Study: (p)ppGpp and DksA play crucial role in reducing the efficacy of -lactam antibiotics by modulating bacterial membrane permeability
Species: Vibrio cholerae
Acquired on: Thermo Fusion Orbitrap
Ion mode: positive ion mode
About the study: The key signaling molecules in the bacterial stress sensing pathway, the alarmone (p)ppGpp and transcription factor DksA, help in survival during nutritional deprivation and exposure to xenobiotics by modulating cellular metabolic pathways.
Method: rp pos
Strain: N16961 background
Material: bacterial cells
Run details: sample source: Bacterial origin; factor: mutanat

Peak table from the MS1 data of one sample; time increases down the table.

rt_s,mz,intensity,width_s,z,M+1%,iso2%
556,137.0962,1.2e4,87,-,-,-
556,229.1799,8.7e3,37,-,-,-
556,227.1643,8.5e3,25,-,-,-
556,457.3501,7.9e3,16,-,-,-
556,185.0809,7.1e3,12,-,-,-
558,241.1410,4.7e4,7,-,-,-
558,253.0836,4.5e4,7,-,-,-
558,179.1431,4.2e4,9,-,-,-
558,261.1461,4.0e4,9,-,-,-
558,393.2975,2.1e4,20,-,-,-
558,121.1013,1.7e4,21,-,-,-
558,185.0961,1.6e4,9,-,-,-
558,243.1356,1.5e4,11,-,-,-
558,299.1249,1.3e4,25,-,-,-
558,94.0653,1.3e4,319,-,-,-
558,664.4911,8.5e3,43,-,-,-
558,413.2663,7.6e3,21,-,-,-
558,82.9450,6.8e3,87,-,-,-
558,173.0787,6.6e3,50,-,-,-
559,217.1199,4.6e4,5,-,-,-
559,223.1330,4.4e4,7,-,-,-
559,245.1148,3.9e4,9,-,-,-
559,135.0805,2.4e4,9,-,-,-
559,174.1277,1.1e4,65,-,-,-
559,526.2882,9.2e3,16,-,-,-
561,504.3062,4.8e4,19,1,33,-
561,205.1224,1.7e4,23,-,-,-
561,105.0398,1.2e4,83,-,-,-
561,162.9737,1.1e4,80,-,-,-
561,237.1825,1.1e4,39,-,-,-
561,305.2688,8.7e3,26,-,-,-
561,281.2476,6.7e3,39,-,-,-
561,524.3712,6.5e3,27,-,-,-
563,256.2636,4.2e4,11,-,-,-
563,289.1411,3.1e4,7,-,-,-
563,177.1274,2.3e4,9,-,-,-
563,131.9614,1.1e4,124,-,-,-
565,223.1693,4.9e4,18,-,-,-
565,245.2669,1.9e4,14,-,-,-
566,225.1486,4.9e4,21,-,-,-
566,214.2529,3.7e4,7,-,-,-
566,291.1949,1.3e4,11,-,-,-
566,117.9894,9.1e3,158,-,-,-
566,213.1486,7.4e3,16,-,-,-
568,233.1516,1.6e4,12,-,-,-
568,147.1200,1.5e4,37,-,-,-
568,553.3712,7.5e3,9,-,-,-
570,257.1148,3.8e4,9,-,-,-
570,235.1331,3.6e4,7,-,-,-
570,87.0442,3.3e4,9,-,-,-
570,211.1329,3.2e4,41,-,-,-
570,115.1118,2.5e4,9,-,-,-
570,393.1887,1.5e4,12,-,-,-
570,263.1642,1.1e4,21,-,-,-
572,341.3163,3.4e4,5,-,-,-
572,165.1274,2.4e4,14,-,-,-
572,263.0563,2.0e4,16,-,-,-
572,277.0719,1.6e4,14,-,-,-
573,175.1118,4.6e4,7,-,-,-
573,321.1310,3.7e4,7,-,-,-
573,255.0588,3.1e4,11,-,-,-
573,237.1851,1.7e4,11,-,-,-
573,545.4024,1.3e4,9,-,-,-
573,151.0452,1.2e4,198,-,-,-
573,442.3010,1.1e4,113,-,-,-
573,208.1544,9.6e3,14,-,-,-
573,343.1316,7.9e3,21,-,-,-
573,225.1844,7.3e3,28,-,-,-
575,250.1187,4.9e4,5,-,-,-
575,393.2976,4.9e4,9,-,-,-
575,150.1125,3.5e4,35,-,-,-
575,227.2006,2.8e4,9,-,-,-
575,353.2663,2.2e4,80,-,-,-
575,478.3680,1.9e4,11,-,-,-
575,540.4472,1.8e4,12,-,-,-
575,325.2714,1.7e4,16,-,-,-
575,167.1431,1.7e4,49,-,-,-
575,219.1382,1.6e4,18,-,-,-
575,307.1906,1.4e4,14,-,-,-
575,501.3762,1.4e4,11,-,-,-
575,239.1251,1.3e4,12,-,-,-
575,584.4736,1.2e4,11,-,-,-
575,120.9808,1.1e4,9,-,-,-
575,349.1809,9.8e3,12,-,-,-
575,479.3943,9.3e3,7,-,-,-
575,154.1308,9.1e3,19,-,-,-
575,140.0319,8.8e3,12,-,-,-
575,169.1587,7.3e3,19,-,-,-
577,267.1568,4.0e4,9,-,-,-
577,237.1458,1.9e4,42,-,-,-
577,141.0911,1.8e4,18,-,-,-
577,457.3499,1.8e4,9,-,-,-
577,496.4209,1.6e4,12,-,-,-
579,107.0857,1.0e4,12,-,-,-
581,203.1407,4.4e4,12,-,-,-
581,172.1696,4.3e4,9,-,-,-
581,135.0805,4.0e4,7,-,-,-
581,237.1490,2.4e4,11,-,-,-
581,186.1853,1.9e4,9,-,-,-
581,120.0198,8.4e3,14,-,-,-
581,259.1667,7.2e3,9,-,-,-
582,207.1379,1.9e4,11,-,-,-
582,189.1274,1.7e4,28,-,-,-
582,251.1622,1.1e4,18,-,-,-
584,413.3244,2.2e4,11,-,-,-
584,133.0860,9.6e3,12,-,-,-
586,134.9587,1.9e4,172,-,-,-
586,720.4896,1.5e4,57,-,-,-
586,704.4864,1.2e4,25,-,-,-
586,341.2663,9.3e3,25,-,-,-
588,251.1261,4.8e4,9,-,-,-
588,523.4722,3.2e4,55,1,41,-
588,762.5027,2.3e4,34,-,-,-
588,229.1432,2.3e4,7,-,-,-
588,717.4689,2.1e4,14,-,-,-
588,806.4185,2.0e4,26,-,-,-
588,487.2972,1.2e4,9,-,-,-
588,735.9976,1.1e4,23,-,-,-
588,695.4857,1.1e4,39,-,-,-
588,823.4821,9.7e3,9,-,-,-
589,673.4814,4.9e4,42,-,-,-
589,765.4654,3.4e4,34,-,-,-
589,314.3053,2.5e4,11,-,-,-
589,367.2820,2.2e4,18,-,-,-
589,242.2479,1.9e4,9,-,-,-
589,187.1118,1.7e4,21,-,-,-
589,237.1852,1.6e4,12,-,-,-
589,270.2792,1.2e4,23,-,-,-
589,94.0652,1.1e4,58,-,-,-
589,333.3000,7.2e3,11,-,-,-
591,319.0788,3.9e4,9,-,-,-
591,270.2427,2.9e4,5,-,-,-
591,281.1384,1.8e4,9,-,-,-
591,371.1628,1.3e4,62,-,-,-
591,289.1797,1.1e4,14,-,-,-
591,225.1843,9.1e3,14,-,-,-
591,229.1798,8.7e3,12,-,-,-
591,639.9461,8.4e3,16,-,-,-
593,253.1409,2.6e4,9,-,-,-
595,314.3417,4.2e4,9,-,-,-
595,337.0751,1.7e4,9,-,-,-
595,766.4692,1.4e4,44,-,-,-
596,265.1772,4.5e4,9,-,-,-
596,741.4679,4.4e4,57,-,-,-
596,921.5080,1.7e4,11,-,-,-
596,243.1955,1.4e4,26,-,-,-
596,921.8423,1.3e4,12,-,-,-
598,291.1950,4.0e4,18,-,-,-
598,371.3267,3.9e4,7,-,-,-
598,331.1879,3.1e4,7,-,-,-
598,267.1566,3.1e4,14,-,-,-
598,209.1536,2.9e4,11,-,-,-
598,289.1410,2.7e4,9,-,-,-
598,395.3132,2.5e4,11,-,-,-
598,272.2040,1.5e4,41,-,-,-
598,335.2190,1.4e4,7,-,-,-
598,320.3160,1.2e4,46,-,-,-
598,403.1277,1.0e4,19,-,-,-
600,374.3265,2.5e4,7,-,-,-
600,247.1695,2.1e4,11,-,-,-
600,218.1539,2.0e4,7,-,-,-
600,759.4477,1.7e4,60,-,-,-
600,735.4957,1.3e4,12,-,-,-
602,442.2565,4.9e4,7,-,-,-
602,221.1172,3.9e4,12,-,-,-
602,381.2614,3.6e4,11,-,-,-
602,257.1511,3.2e4,7,-,-,-
602,775.4209,1.4e4,44,-,-,-
604,534.4855,4.3e4,18,1,28,-
604,413.3241,4.2e4,7,-,-,-
604,719.4870,4.2e4,46,-,-,-
604,501.3759,3.7e4,7,-,-,-
604,540.4473,3.2e4,7,-,-,-
604,584.4735,2.9e4,7,-,-,-
604,742.5256,2.8e4,53,-,-,-
604,595.9198,2.5e4,9,2,58,-
604,545.4023,2.5e4,7,-,-,-
604,623.5359,2.5e4,34,-,-,-
604,816.4470,1.9e4,28,-,-,-
604,540.5354,1.2e4,42,-,-,-
604,621.4182,1.1e4,9,-,-,-
604,321.2061,1.1e4,26,-,-,-
604,175.0358,8.6e3,14,-,-,-
604,175.9852,8.2e3,12,-,-,-
605,457.3499,4.4e4,9,-,-,-
605,219.1743,4.3e4,26,-,-,-
605,568.5665,3.2e4,53,1,51,-
605,745.4897,3.2e4,49,-,-,-
605,723.5081,1.9e4,42,-,-,-
605,617.9332,1.8e4,19,-,-,-
605,791.4810,1.7e4,34,-,-,-
605,800.4748,1.5e4,25,-,-,-
605,567.4459,1.3e4,7,-,-,-
605,656.4264,1.3e4,18,-,-,-
605,273.1850,1.3e4,37,-,-,-
605,729.4873,1.2e4,21,-,-,-
605,695.4625,1.2e4,64,-,-,-
605,732.5175,1.1e4,23,-,-,-
605,339.2895,1.0e4,18,-,-,-
607,332.2794,4.3e4,9,-,-,-
